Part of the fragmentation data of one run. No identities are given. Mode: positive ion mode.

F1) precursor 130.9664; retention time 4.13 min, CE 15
  70.8776,90
  72.9372,35
  81.9360,88
  103.0548,42
  109.9883,54
  128.0614,100

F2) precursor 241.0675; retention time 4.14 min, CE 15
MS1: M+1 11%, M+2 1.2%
  95.0498,98
  115.9649,61
  117.0998,45
  119.0108,56
  133.9111,58
  148.9229,30
  152.9203,30
  155.8576,36
  157.0273,34
  160.8784,34
  184.8579,34
  197.1068,100
  198.0960,53
  224.2269,30

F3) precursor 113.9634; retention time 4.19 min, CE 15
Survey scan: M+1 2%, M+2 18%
  69.7987,100
  107.7623,54
  113.9649,57

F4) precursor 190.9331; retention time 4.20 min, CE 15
  79.0556,69
  116.9313,100
  130.9433,83
  135.0439,90
  148.0869,66

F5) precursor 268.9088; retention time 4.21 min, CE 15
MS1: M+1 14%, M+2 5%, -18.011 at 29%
  97.9681,34
  105.0013,27
  110.9738,31
  139.8636,43
  153.0234,30
  157.0143,52
  177.0177,33
  192.8760,35
  197.8806,33
  198.9320,30
  204.8773,33
  208.8916,37
  209.0461,100
  210.8769,25

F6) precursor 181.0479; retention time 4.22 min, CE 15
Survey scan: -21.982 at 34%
  77.0360,23
  91.0433,30
  97.9668,21
  98.9607,45
  108.0010,30
  108.9901,24
  109.9980,30
  132.0628,28
  136.0107,31
  136.0215,39
  137.0261,100
  138.0173,49
  165.0453,23
  177.2243,28

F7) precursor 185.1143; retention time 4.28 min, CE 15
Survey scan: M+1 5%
  98.9613,81
  126.1108,100
  144.9966,74
  154.8860,74
  167.9183,56
  177.1371,100

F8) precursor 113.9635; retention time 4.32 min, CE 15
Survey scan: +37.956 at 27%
  53.9803,100
  61.8913,72
  63.0318,36
  87.9949,66
  98.9688,36
  113.9638,67

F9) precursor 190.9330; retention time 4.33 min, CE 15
  62.0527,100
  132.9027,25
  151.0547,27
  151.0938,37
  152.0248,31
  179.9523,35
  179.9751,34

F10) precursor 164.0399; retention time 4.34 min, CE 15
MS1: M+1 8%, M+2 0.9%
  65.0393,59
  79.0545,46
  84.9616,15
  108.0034,17
  129.0571,18
  135.0129,63
  135.0700,26
  136.0226,100
  137.0279,38

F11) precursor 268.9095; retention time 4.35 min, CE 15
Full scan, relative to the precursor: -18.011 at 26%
  66.9854,27
  94.9445,41
  110.9831,24
  134.9857,24
  153.0225,73
  153.8680,23
  171.0309,47
  179.0411,21
  181.0325,30
  198.9306,22
  209.0481,100
  212.0650,38
  213.0439,21
  255.0077,19

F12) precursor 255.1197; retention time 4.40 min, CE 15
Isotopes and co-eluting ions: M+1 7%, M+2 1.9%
  123.0822,32
  133.0637,33
  150.0284,33
  150.9140,28
  151.9197,30
  171.8592,57
  180.9160,68
  180.9237,31
  195.9080,57
  196.8882,43
  198.1145,29
  198.9306,100
  216.9429,57
  222.1411,36

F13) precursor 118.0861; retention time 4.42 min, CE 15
  118.0858,100

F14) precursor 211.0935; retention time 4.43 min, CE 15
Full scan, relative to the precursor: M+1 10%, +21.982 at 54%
  72.9373,77
  81.9353,35
  81.9512,31
  88.0749,53
  113.9615,41
  122.9688,60
  132.9050,83
  138.9615,31
  139.0071,100
  153.1026,42
  169.9929,31
  181.0562,44
  186.0925,75

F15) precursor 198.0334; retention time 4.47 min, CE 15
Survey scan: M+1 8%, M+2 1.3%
  73.0567,45
  90.9486,27
  95.0187,71
  96.9596,27
  100.9671,25
  115.9638,25
  116.9308,29
  118.9813,36
  120.9534,38
  124.8672,29
  166.9884,100
  181.9950,39

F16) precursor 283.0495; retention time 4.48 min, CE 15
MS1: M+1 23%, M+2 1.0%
  84.9586,21
  109.9821,72
  117.9575,17
  122.9937,31
  127.9927,48
  147.9963,21
  152.0572,18
  155.9868,48
  156.9888,17
  167.9944,19
  195.8425,20
  198.9282,44
  199.8533,24
  209.8741,100

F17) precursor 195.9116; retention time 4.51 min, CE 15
  78.0484,54
  85.8845,57
  96.9625,50
  126.9508,79
  128.0480,100
  128.9009,39
  132.0002,38
  152.8477,48
  156.9962,35
  158.0194,57
  163.0724,36
  172.0717,43
  172.9416,46
  180.9526,45

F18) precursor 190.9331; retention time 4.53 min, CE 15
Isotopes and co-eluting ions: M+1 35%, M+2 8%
  74.9515,42
  107.0493,73
  129.9350,62
  130.0867,33
  132.9038,100
  133.9895,35
  135.0441,80
  151.9485,51
  159.8522,44

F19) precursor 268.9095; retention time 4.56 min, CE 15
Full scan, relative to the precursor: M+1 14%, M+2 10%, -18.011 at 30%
  72.9408,61
  111.8873,29
  113.9078,35
  120.9529,38
  139.8643,30
  155.8590,37
  167.1116,79
  174.9016,30
  178.8925,55
  199.8752,47
  210.8826,100
  226.9266,46
  228.9302,48
  249.9897,43

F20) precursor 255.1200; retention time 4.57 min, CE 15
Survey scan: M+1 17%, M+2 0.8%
  105.0698,71
  132.9039,44
  133.9102,62
  139.8670,51
  140.0680,72
  143.9642,36
  150.9121,55
  152.8587,48
  160.9326,55
  171.8563,42
  172.8669,50
  198.9286,100
  251.0420,65
  255.1197,69

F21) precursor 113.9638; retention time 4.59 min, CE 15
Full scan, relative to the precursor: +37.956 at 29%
  59.9345,100
  86.9198,41
  90.9594,88
  90.9795,79

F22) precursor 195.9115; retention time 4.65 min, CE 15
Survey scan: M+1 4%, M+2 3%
  65.8834,29
  84.9613,26
  97.9558,28
  98.0220,39
  113.9611,32
  115.9649,32
  120.9530,40
  122.0725,31
  133.0602,27
  134.8888,33
  138.9657,100
  154.9431,33
  171.9056,63
  182.9952,39

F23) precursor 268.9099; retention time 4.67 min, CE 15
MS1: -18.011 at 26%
  132.9216,55
  133.9021,100
  139.9359,50
  140.0359,40
  154.0456,50
  155.8564,42
  166.9311,92
  171.8556,55
  173.8606,42
  192.8709,39
  210.8798,47
  211.0113,45
  211.8684,39
  219.9348,44

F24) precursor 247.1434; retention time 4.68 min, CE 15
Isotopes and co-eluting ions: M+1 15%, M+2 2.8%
  120.0800,13
  130.9075,7
  131.9156,4
  132.9047,47
  133.9115,7
  134.9194,3
  147.9114,7
  149.9063,100
  150.9137,21
  167.9167,39
  168.9213,5
  185.9320,3
  190.9318,14
  208.9389,4

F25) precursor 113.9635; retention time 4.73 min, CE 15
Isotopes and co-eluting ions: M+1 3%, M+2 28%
  52.0021,44
  52.8989,47
  74.9196,54
  75.9662,79
  80.0557,100
  88.9326,100
  92.9314,51
  99.0417,49
  108.8654,44

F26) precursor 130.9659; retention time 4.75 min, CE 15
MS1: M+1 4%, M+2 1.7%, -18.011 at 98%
  76.9330,100
  81.9875,87
  115.9650,91

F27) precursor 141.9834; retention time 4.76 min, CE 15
  99.0452,53
  102.0132,100

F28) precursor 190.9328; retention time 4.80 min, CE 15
  107.0496,56
  113.9627,65
  129.9670,59
  132.9065,100
  148.0790,74
  150.9100,41
  151.0537,85
  165.1259,68

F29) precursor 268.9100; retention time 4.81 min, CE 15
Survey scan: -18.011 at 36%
  78.0421,36
  109.9815,33
  111.9963,43
  131.9144,50
  139.8611,100
  153.8629,36
  155.8572,69
  156.8904,45
  170.8670,45
  185.8871,62
  188.8824,45
  198.9323,40
  212.8621,38
  255.9758,88

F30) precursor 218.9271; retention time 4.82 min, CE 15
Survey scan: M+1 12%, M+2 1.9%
  55.9342,38
  96.9392,68
  103.0510,58
  116.9343,53
  117.0687,48
  118.9201,100
  131.0047,86
  133.9122,84
  142.0683,66
  142.0752,64
  156.9771,66
  173.1144,60
  189.0693,40
  204.1447,82

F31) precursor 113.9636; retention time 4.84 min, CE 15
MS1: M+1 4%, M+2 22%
  57.8930,73
  58.0708,50
  65.0692,34
  75.0654,54
  88.9475,82
  96.1306,77
  103.0636,100
  111.0384,40

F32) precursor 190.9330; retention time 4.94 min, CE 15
  69.0322,60
  107.0450,19
  107.0487,43
  109.0776,56
  109.1008,60
  132.9034,58
  133.0679,67
  134.8912,42
  135.0443,98
  138.9409,33
  146.8613,100

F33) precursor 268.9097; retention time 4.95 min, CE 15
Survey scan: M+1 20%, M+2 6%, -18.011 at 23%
  132.9033,100
  139.8624,29
  148.9229,47
  152.9479,43
  155.8596,76
  156.8895,31
  164.9241,47
  166.9337,36
  182.9334,56
  198.9245,42
  210.8766,58
  211.0880,33
  212.9417,58
  229.8652,40

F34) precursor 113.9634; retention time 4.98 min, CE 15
  67.0283,23
  73.0054,28
  95.8734,43
  95.8801,100
  98.0415,26

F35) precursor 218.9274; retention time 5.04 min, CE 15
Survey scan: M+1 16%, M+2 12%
  97.9317,35
  115.0532,42
  120.9521,81
  122.9480,73
  131.9057,35
  138.9618,95
  141.9105,31
  151.9199,100
  154.9002,31
  165.9352,88
  168.9265,50
  189.0679,33
  196.9576,54
  204.0806,54

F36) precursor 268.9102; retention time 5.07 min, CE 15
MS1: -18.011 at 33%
  95.0609,74
  99.0067,43
  133.0628,100
  149.0267,51
  151.9215,55
  151.9408,42
  157.9398,38
  168.8721,40
  180.9186,58
  183.9330,75
  190.8669,42
  196.9597,42
  208.9033,42
  236.0069,40

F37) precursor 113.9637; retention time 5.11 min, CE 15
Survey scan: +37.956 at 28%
  53.0811,38
  61.9198,40
  63.8847,28
  80.8780,83
  81.8842,100
  83.9063,36
  87.0851,45
  87.9601,28
  91.9386,30
  110.8589,47
  112.1375,60

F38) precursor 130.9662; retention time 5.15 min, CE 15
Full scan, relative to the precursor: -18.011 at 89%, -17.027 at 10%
  57.6406,100
  85.9547,65
  126.9588,56

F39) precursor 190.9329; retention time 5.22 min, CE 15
  71.9550,25
  107.0457,17
  109.0115,68
  110.0111,33
  111.9682,35
  113.9628,21
  119.0355,24
  124.0223,43
  132.9029,100
  134.0035,47
  149.0620,19
  152.0140,38

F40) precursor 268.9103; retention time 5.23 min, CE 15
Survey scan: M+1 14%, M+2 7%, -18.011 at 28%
  132.9039,66
  149.9060,47
  155.8613,100
  166.9380,42
  178.9507,38
  180.9199,49
  185.8658,47
  185.8927,36
  186.8840,56
  207.9701,43
  208.8676,69
  210.8791,76
  213.1158,47
  234.8648,42

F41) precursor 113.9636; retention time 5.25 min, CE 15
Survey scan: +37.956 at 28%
  50.0785,49
  52.9488,44
  53.0802,54
  54.9504,38
  59.9115,72
  73.8829,77
  75.9728,51
  85.0794,69
  91.0278,72
  98.0263,53
  99.1307,53
  105.0424,100

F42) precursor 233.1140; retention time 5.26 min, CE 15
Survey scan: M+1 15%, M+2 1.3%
  131.9164,6
  132.9041,100
  133.9118,51
  145.8963,8
  149.9073,28
  150.1148,5
  150.9116,7
  150.9171,37
  167.9150,19
  168.9255,16
  172.8664,5
  173.0794,8
  177.9874,8
  193.9402,6

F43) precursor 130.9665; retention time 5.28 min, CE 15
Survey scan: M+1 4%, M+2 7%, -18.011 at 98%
  119.3433,100

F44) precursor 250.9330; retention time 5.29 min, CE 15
  109.9092,14
  113.0167,22
  132.9036,72
  133.9030,34
  133.9115,25
  133.9153,21
  149.9071,82
  150.9050,26
  150.9140,62
  151.9214,13
  152.9082,14
  167.9180,100
  167.9224,23
  194.9062,18

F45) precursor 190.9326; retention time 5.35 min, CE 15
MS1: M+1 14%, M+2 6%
  106.0407,80
  131.8971,51
  132.9039,51
  135.0439,73
  150.9133,100

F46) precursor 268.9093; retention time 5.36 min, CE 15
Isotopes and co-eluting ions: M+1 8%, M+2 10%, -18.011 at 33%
  113.8691,62
  114.9059,95
  150.9134,36
  167.0125,45
  167.8701,90
  191.8764,62
  192.8687,100
  204.8354,40
  208.9104,86
  210.8006,55
  210.8786,40
  211.8855,38
  233.0303,81
  260.8434,45

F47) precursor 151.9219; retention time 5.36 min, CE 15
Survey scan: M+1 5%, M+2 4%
  57.9357,62
  72.9372,74
  113.9637,100

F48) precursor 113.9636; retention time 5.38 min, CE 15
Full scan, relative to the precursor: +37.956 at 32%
  50.0547,67
  52.0552,53
  53.0042,63
  56.0167,35
  70.9891,44
  88.9737,100
  89.1012,93
  96.1065,44

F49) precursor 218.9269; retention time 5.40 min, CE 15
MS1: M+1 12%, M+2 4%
  113.9077,45
  132.9016,90
  133.9111,52
  146.0590,100
  150.0694,55
  150.9152,37
  150.9649,81
  151.9250,82
  155.0823,44
  156.9713,79
  175.0741,50
  190.0761,66
  203.1727,60
  207.8126,66

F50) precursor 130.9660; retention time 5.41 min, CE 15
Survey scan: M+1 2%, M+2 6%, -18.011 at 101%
  97.3543,88
  98.9611,100

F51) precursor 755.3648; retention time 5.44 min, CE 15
  110.0715,76
  301.3699,49
  530.7382,48
  582.8220,53
  594.2894,37
  618.7550,48
  643.6436,49
  655.0753,74
  682.8281,37
  704.6385,40
  746.1087,100
  750.3822,56
  750.6202,45
  753.3417,61

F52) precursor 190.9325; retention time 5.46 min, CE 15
  106.9677,40
  107.0470,44
  122.9693,25
  132.9003,100
  132.9070,98
  135.0436,79
  136.0489,40
  144.8689,22
  150.1161,22
  150.9152,25

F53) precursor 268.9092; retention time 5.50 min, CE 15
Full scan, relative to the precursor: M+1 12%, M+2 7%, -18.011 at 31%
  110.9048,69
  155.8622,82
  156.8837,33
  166.9314,49
  170.9037,51
  171.8768,73
  182.9314,40
  189.8626,62
  197.1251,60
  198.9332,42
  199.1154,42
  201.8521,53
  226.1295,100
  250.8653,44

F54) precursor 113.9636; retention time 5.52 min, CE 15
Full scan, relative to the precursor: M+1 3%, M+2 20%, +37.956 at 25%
  53.0834,48
  54.9805,30
  55.0380,82
  67.0177,67
  67.0645,31
  74.0106,40
  77.9142,100
  83.9486,57
  94.8877,45
  109.1411,55

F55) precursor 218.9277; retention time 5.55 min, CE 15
  79.9384,55
  115.0568,100
  125.9306,44
  128.0634,31
  133.9090,28
  176.8985,37
  205.0889,33

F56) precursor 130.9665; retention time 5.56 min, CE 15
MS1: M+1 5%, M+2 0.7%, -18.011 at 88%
  115.8030,100

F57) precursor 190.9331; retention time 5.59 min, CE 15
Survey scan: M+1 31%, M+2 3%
  72.9365,55
  84.8718,50
  135.0430,45
  160.8725,61
  179.0166,76
  181.8342,100

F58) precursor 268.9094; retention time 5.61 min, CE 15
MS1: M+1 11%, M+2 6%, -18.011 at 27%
  72.9370,76
  74.9516,62
  116.9058,65
  132.9039,57
  146.8929,89
  149.9113,81
  156.8853,92
  158.9298,57
  173.8646,54
  173.8739,73
  190.8843,51
  195.9103,100
  205.8763,86
  228.8913,54

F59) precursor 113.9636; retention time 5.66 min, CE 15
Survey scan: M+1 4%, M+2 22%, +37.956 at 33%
  54.0223,78
  58.9102,60
  61.0887,57
  96.0563,100

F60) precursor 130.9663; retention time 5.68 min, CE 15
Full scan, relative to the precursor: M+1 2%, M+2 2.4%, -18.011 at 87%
  76.3764,58
  109.9574,44
  116.9638,100

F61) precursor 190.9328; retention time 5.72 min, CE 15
  72.9381,36
  107.0514,41
  107.9067,21
  112.9580,22
  116.0571,19
  125.9525,100
  132.9051,18
  133.9048,36
  135.0405,55
  135.0463,37
  135.0617,40
  148.9181,39
  149.9040,21
  150.9087,27

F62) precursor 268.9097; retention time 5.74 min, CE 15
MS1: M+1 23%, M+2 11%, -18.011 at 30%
  93.0725,22
  100.0523,23
  120.9522,26
  132.9037,50
  145.9112,62
  151.9143,32
  171.9142,31
  177.9017,40
  192.8689,100
  200.9304,24
  209.8676,35
  210.8784,35
  264.7989,30
  266.8299,33

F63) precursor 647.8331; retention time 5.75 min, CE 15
  204.0236,62
  211.1483,48
  231.0928,44
  231.1335,80
  249.1006,45
  423.7490,67
  460.7743,83
  524.2948,59
  537.3313,47
  562.6706,100
  593.2744,95
  618.2927,52
  618.8041,83
  631.7988,67

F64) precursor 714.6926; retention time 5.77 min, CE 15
  110.0713,29
  131.9959,23
  153.1716,23
  165.9772,32
  193.0994,26
  442.2112,24
  472.0689,23
  473.7467,24
  492.7726,24
  634.8267,60
  677.0894,42
  707.8563,26
  710.8483,40
  714.6885,100

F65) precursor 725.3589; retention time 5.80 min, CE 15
  211.1181,54
  212.1037,45
  502.2530,38
  527.1365,30
  531.0730,31
  549.1492,31
  555.2967,100
  570.2879,37
  594.8111,35
  630.1562,44
  633.9716,56
  647.0797,30
  652.7819,45
  694.3612,44

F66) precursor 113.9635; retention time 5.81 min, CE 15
  96.9590,100

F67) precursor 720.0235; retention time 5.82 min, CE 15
  84.0818,50
  186.1211,53
  332.1710,31
  367.1366,35
  370.2042,50
  380.2141,54
  415.1396,33
  555.6418,32
  577.5109,50
  599.2529,100
  604.2701,36
  628.3580,35
  658.8282,32
  697.3793,34

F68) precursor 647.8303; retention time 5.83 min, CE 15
  155.0851,36
  212.1005,32
  277.0980,27
  277.1889,27
  372.1874,32
  385.2380,35
  409.2162,33
  419.7341,28
  438.7764,33
  466.4404,39
  506.7248,37
  535.8545,43
  583.3606,44
  614.0523,100

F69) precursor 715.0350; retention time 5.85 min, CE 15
  93.0472,39
  286.7376,39
  304.7592,44
  339.7053,38
  359.7702,41
  433.9217,37
  501.7042,46
  518.2902,51
  605.8123,39
  641.4060,36
  667.1001,43
  689.3622,37
  712.8757,59
  715.0443,100

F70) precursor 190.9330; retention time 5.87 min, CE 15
  93.9140,100
  97.9328,72
  132.9012,67
  134.8917,54
  135.0466,35
  142.9302,33
  150.9183,54
  151.9134,28
  153.9473,28
  158.0577,37
  174.0320,28

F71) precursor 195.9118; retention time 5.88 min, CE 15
  113.9647,100
  122.9500,43
  154.9046,67
  156.9633,33
  166.0659,38
  167.0729,38

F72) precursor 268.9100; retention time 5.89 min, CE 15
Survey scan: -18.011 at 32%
  72.9936,42
  84.9590,40
  139.8637,100
  144.9177,36
  147.9831,44
  148.9278,34
  149.9074,60
  150.9126,40
  153.8650,46
  178.1331,52
  211.0654,34
  216.0657,66
  235.8264,40
  243.0829,58

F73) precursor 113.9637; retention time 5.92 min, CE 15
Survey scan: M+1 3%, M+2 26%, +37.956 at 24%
  58.7510,45
  87.2012,100

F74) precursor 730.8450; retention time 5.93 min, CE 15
  397.2250,72
  434.0350,75
  660.1530,97
  676.8608,86
  690.0148,66
  691.8702,76
  703.0143,70
  705.3447,100
  708.9679,68
  715.1715,79
  717.8282,85
  720.0148,71
  720.3101,95
  724.3537,69

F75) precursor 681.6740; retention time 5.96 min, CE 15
  84.0785,67
  239.1151,45
  375.2013,57
  461.8123,51
  497.1927,61
  535.3879,51
  546.1818,49
  564.0627,100
  567.2674,52
  569.7274,45
  595.1826,55
  625.3620,68
  629.9147,58
  631.3036,77

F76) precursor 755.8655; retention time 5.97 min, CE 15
  141.1048,37
  184.0733,100
  210.1285,47
  429.2069,52
  485.7537,41
  588.0875,36
  604.5691,59
  616.2817,45
  703.3204,82
  718.3525,51
  718.7252,57
  721.6461,98
  745.4194,38
  753.1911,65

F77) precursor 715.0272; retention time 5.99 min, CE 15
  138.1029,34
  156.8533,32
  161.0025,30
  264.7279,38
  315.1658,28
  354.6682,29
  441.9452,47
  544.7403,38
  566.5392,51
  583.2806,47
  669.7901,36
  696.1748,36
  704.3367,37
  715.0301,100

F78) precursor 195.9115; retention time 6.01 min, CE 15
  98.9632,59
  113.9618,51
  113.9658,32
  115.9637,25
  117.9346,100
  130.9058,25
  138.9642,41
  152.0654,33
  162.9581,24
  167.0805,24
  183.9649,56

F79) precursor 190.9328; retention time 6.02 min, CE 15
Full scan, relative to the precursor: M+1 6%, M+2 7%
  82.0476,44
  107.0500,32
  115.0504,25
  130.9635,39
  131.9620,30
  132.9004,27
  132.9066,100
  133.9896,59
  136.0466,39
  150.9112,56
  152.0604,36
  160.0893,32

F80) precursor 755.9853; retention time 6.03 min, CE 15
  124.9995,43
  184.0718,100
  205.0777,50
  213.0490,69
  531.2313,39
  558.2588,50
  666.8466,45
  676.3478,46
  686.3164,44
  720.7186,44
  739.1967,72
  745.0744,64
  747.7184,44
  753.9799,52

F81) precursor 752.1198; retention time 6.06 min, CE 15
  70.0672,53
  121.0420,49
  635.3094,52
  726.8315,83
  736.0734,43
  743.2324,80
  744.6522,57
  747.4908,47
  747.5549,51
  747.8708,47
  749.4857,57
  749.8791,58
  750.4821,44
  750.5463,100

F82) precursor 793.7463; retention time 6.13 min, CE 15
  129.1025,21
  691.2208,19
  746.5335,17
  747.6777,19
  751.6714,19
  779.2702,18
  782.6732,17
  788.0705,19
  788.8869,21
  788.9675,23
  792.0632,49
  792.1808,78
  792.2017,25
  793.7534,100

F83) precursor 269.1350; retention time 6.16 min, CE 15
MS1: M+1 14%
  72.0453,20
  88.0215,19
  91.0532,21
  132.9064,45
  141.0495,20
  149.9017,24
  151.9251,19
  156.0829,19
  161.0309,25
  169.0492,32
  184.9203,19
  225.1555,35
  263.7938,19
  269.1349,100

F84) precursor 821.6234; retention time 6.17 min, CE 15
  141.0686,45
  184.0747,44
  614.8041,44
  647.0506,56
  777.6133,69
  786.8768,45
  790.9763,48
  793.9795,100
  794.0850,44
  800.0801,44
  804.7002,44
  808.4865,47
  819.1921,56
  819.8170,94

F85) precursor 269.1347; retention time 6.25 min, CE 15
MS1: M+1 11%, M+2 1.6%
  58.9513,94
  59.0277,80
  69.0321,60
  69.0385,57
  70.8955,52
  71.0064,54
  71.0866,51
  71.0970,67
  81.9574,55
  90.0310,61
  117.1368,100
  149.8936,73
  204.1434,66
  269.1343,56

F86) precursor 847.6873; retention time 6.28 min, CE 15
  84.0445,39
  86.0962,61
  110.0713,88
  120.0811,91
  129.1021,44
  136.0762,100
  800.7003,44
  814.4231,42
  836.4028,40
  837.8693,46
  839.1810,48
  840.4780,50
  844.3607,43
  846.0517,62

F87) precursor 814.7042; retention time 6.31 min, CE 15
  84.0806,56
  86.0965,72
  104.0514,64
  120.0799,96
  136.0768,96
  617.7152,62
  701.7015,66
  704.5063,61
  723.4142,57
  726.1683,60
  758.8435,61
  782.4036,100
  793.7978,61
  800.8212,65

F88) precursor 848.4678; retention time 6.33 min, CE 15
  55.0241,70
  58.9138,95
  62.9459,62
  67.0813,100
  71.0275,90
  71.9840,76
  82.9242,61
  86.0961,59
  120.0808,76
  292.9309,51
  814.2036,69
  822.2234,81
  837.4021,53
  843.2310,62

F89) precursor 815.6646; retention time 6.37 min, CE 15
  103.0575,61
  120.0792,90
  136.0758,84
  184.0704,67
  624.3040,78
  689.3353,93
  695.5799,72
  706.2006,96
  715.3561,78
  727.3651,100
  774.8206,88
  790.4241,66
  802.3985,69
  805.9031,73

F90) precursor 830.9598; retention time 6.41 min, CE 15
  164.9042,35
  184.0729,100
  571.3128,18
  630.3675,23
  650.5210,13
  659.9761,12
  689.3463,17
  713.6838,12
  752.9262,17
  790.2587,14
  790.2855,19
  792.9825,45
  803.3911,17
  828.3817,13

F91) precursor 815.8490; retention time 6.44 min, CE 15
  86.0949,62
  155.1184,57
  178.0859,53
  418.1764,56
  431.4800,72
  545.7744,53
  565.9871,62
  597.2463,62
  607.1835,51
  628.8679,64
  661.6833,60
  753.7231,69
  792.3999,100
  801.3569,73

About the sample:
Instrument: Waters SYNAPT G2-S
